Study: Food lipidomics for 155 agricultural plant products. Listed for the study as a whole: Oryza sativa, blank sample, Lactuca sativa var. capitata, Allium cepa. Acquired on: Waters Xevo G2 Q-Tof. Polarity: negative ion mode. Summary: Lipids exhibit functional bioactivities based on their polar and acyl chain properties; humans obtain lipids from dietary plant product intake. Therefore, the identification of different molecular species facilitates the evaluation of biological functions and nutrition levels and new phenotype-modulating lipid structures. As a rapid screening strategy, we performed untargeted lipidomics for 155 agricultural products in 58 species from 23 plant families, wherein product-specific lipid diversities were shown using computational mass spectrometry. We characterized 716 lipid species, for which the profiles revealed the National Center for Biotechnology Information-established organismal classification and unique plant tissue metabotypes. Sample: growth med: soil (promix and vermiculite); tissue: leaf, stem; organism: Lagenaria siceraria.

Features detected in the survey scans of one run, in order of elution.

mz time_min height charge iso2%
221.841 1.18 7.0e2 - -
109.044 1.18 4.4e2 - -
106.043 1.18 2.0e2 - -
341.091 1.18 4.7e2 - -
320.715 1.19 2.7e2 - -
299.868 1.19 2.9e2 - -
137.008 1.19 2.6e2 - -
136.053 1.19 2.0e2 - -
243.903 1.19 1.9e2 - -
322.712 1.20 3.7e2 - -
134.039 1.20 3.2e2 - -
303.941 1.20 2.2e2 - -
107.026 1.20 2.6e2 - -
160.843 1.21 2.4e2 - -
261.892 1.21 3.5e2 - -
144.880 1.21 3.3e2 - -
223.836 1.23 2.8e2 - -
243.905 1.23 2.5e2 - -
263.894 1.23 3.2e2 - -
123.058 1.23 3.2e2 - -
142.881 1.23 2.7e2 - -
303.938 1.25 3.4e2 - -
255.825 1.25 4.9e2 - -
144.882 1.25 2.4e2 - -
297.867 1.25 2.7e2 - -
293.209 1.25 2.5e2 - -
180.840 1.26 7.2e2 - -
185.926 1.26 2.2e2 - -
130.044 1.26 1.9e2 - -
221.844 1.26 7.0e2 - -
148.053 1.27 1.9e2 - -
311.167 1.28 3.8e2 - -
121.041 1.28 2.5e2 - -
257.821 1.28 6.8e2 - -
141.868 1.28 2.2e2 - -
144.923 1.28 2.2e2 - -
721.365 1.28 5.9e2 1 -
255.820 1.28 4.1e2 - -
322.716 1.29 6.5e2 - -
199.806 1.29 4.2e2 - -
160.842 1.29 3.2e2 - -
261.896 1.29 2.6e2 - -
225.796 1.29 2.9e2 - -
107.026 1.29 2.1e2 - -
182.840 1.30 3.1e2 - -
341.093 1.30 7.4e2 - -
158.977 1.30 3.8e2 - -
563.324 1.30 2.2e2 - -
299.868 1.30 3.1e2 - -
320.711 1.30 2.9e2 - -
136.052 1.32 2.6e2 - -
162.839 1.33 3.9e2 - -
297.870 1.33 2.9e2 - -
474.259 1.34 6.0e2 - -
303.939 1.34 2.8e2 - -
125.875 1.34 2.4e2 - -
691.439 1.34 2.2e2 - -
221.843 1.35 7.0e2 - -
320.714 1.35 3.3e2 - -
243.901 1.35 2.9e2 - -
107.027 1.35 2.3e2 - -
189.860 1.35 2.1e2 - -
299.005 1.35 1.9e2 - -
119.025 1.36 2.8e2 - -
263.890 1.36 2.4e2 - -
144.877 1.36 2.3e2 - -
137.006 1.36 4.5e2 - -
257.821 1.37 6.4e2 - -
199.809 1.37 5.0e2 - -
106.041 1.37 2.9e2 - -
261.891 1.38 5.2e2 - -
322.719 1.38 3.4e2 - -
144.881 1.40 2.7e2 - -
109.040 1.40 5.7e2 - -
320.723 1.40 2.7e2 - -
162.840 1.41 3.6e2 - -
199.806 1.41 4.5e2 - -
562.318 1.41 4.1e2 - -
158.975 1.42 6.5e2 - -
341.035 1.42 5.0e2 - -
144.878 1.43 4.8e2 - -
303.939 1.43 2.0e2 - -
257.817 1.43 5.7e2 - -
187.864 1.43 2.7e2 - -
160.846 1.44 4.2e2 - -
144.924 1.44 2.5e2 - -
721.358 1.45 1.9e2 - -
210.951 1.45 2.3e2 - -
134.036 1.45 2.5e2 - -
225.800 1.45 2.2e2 - -
672.484 1.45 2.0e2 - -
259.812 1.46 1.9e2 - -
125.872 1.46 1.9e2 - -
107.025 1.47 3.6e2 - -
255.825 1.47 5.1e2 - -
162.834 1.47 4.1e2 - -
263.893 1.47 1.9e2 - -
669.445 1.48 3.8e2 - -
121.041 1.48 3.2e2 - -
189.860 1.48 2.0e2 - -
142.883 1.48 2.0e2 - -
442.294 1.49 2.8e2 - -
130.045 1.49 2.4e2 - -
123.060 1.49 2.2e2 - -
442.301 1.49 2.2e2 - -
341.088 1.50 6.2e2 - -
257.820 1.50 4.7e2 - -
562.311 1.50 2.1e2 - -
255.822 1.50 7.2e2 - -
148.052 1.51 2.2e2 - -
322.709 1.52 6.1e2 - -
261.896 1.52 3.7e2 - -
160.842 1.52 3.3e2 - -
325.184 1.52 2.1e2 - -
549.285 1.53 7.6e2 - -
560.311 1.53 6.0e2 1 -
299.867 1.53 2.6e2 - -
638.170 1.54 2.3e2 - -
199.804 1.54 3.9e2 - -
341.092 1.54 2.7e2 - -
339.916 1.54 2.0e2 - -
162.840 1.55 3.3e2 - -
144.882 1.55 3.2e2 - -
158.977 1.55 4.8e2 - -
514.310 1.55 2.4e2 - -
144.925 1.55 5.0e2 - -
121.039 1.55 2.0e2 - -
299.200 1.56 1.9e2 - -
513.310 1.57 4.5e2 - -
243.906 1.57 3.1e2 - -
551.275 1.57 2.8e2 - -
443.306 1.57 2.7e2 - -
144.886 1.57 2.3e2 - -
259.818 1.57 2.3e2 - -
148.049 1.57 2.6e2 - -
693.452 1.57 2.4e2 - -
160.842 1.58 4.9e2 - -
199.809 1.58 3.7e2 - -
551.287 1.58 2.8e2 - -
297.873 1.58 2.4e2 - -
255.826 1.58 5.7e2 - -
187.862 1.59 2.7e2 - -
303.939 1.59 3.0e2 - -
137.007 1.59 2.2e2 - -
139.051 1.59 1.9e2 - -
160.845 1.60 3.2e2 - -
669.076 1.60 2.0e2 - -
669.455 1.60 3.0e2 - -
561.322 1.60 2.5e2 - -
142.884 1.60 2.4e2 - -
564.331 1.61 7.0e2 - -
261.893 1.62 4.2e2 - -
164.837 1.62 2.4e2 - -
483.275 1.62 2.1e2 - -
210.951 1.62 2.0e2 - -
257.821 1.63 6.2e2 - -
158.976 1.63 4.4e2 - -
669.437 1.63 2.6e2 - -
106.039 1.63 2.0e2 - -
325.187 1.63 1.9e2 - -
399.933 1.63 2.0e2 - -
322.713 1.64 4.0e2 - -
483.269 1.64 3.3e2 - -
180.842 1.65 7.3e2 - -
576.306 1.65 2.9e2 - -
671.458 1.65 3.0e2 - -
144.881 1.65 2.6e2 - -
101.934 1.65 2.0e2 - -
199.804 1.66 4.0e2 - -
695.472 1.66 1.9e2 - -
160.845 1.67 4.1e2 - -
153.872 1.67 2.7e2 - -
243.903 1.67 3.9e2 - -
142.881 1.67 2.6e2 - -
210.948 1.68 2.1e2 - -
261.899 1.68 2.9e2 - -
664.067 1.68 2.6e2 - -
324.715 1.68 1.9e2 - -
144.924 1.69 4.3e2 - -
257.823 1.69 6.4e2 - -
651.415 1.69 2.3e2 - -
160.841 1.70 3.6e2 - -
259.815 1.70 2.7e2 - -
320.716 1.70 3.5e2 - -
565.339 1.70 2.5e2 - -
299.868 1.70 2.2e2 - -
322.708 1.70 3.4e2 - -
158.975 1.71 5.2e2 - -
341.088 1.71 2.6e2 - -
407.296 1.71 1.9e2 - -
564.337 1.71 6.8e2 - -
297.871 1.71 3.2e2 - -
160.845 1.71 3.1e2 - -
162.840 1.71 2.7e2 - -
106.040 1.71 1.9e2 - -
199.806 1.72 5.6e2 - -
130.046 1.72 2.2e2 - -
144.878 1.73 2.8e2 - -
318.723 1.73 2.9e2 - -
669.447 1.74 4.0e2 - -
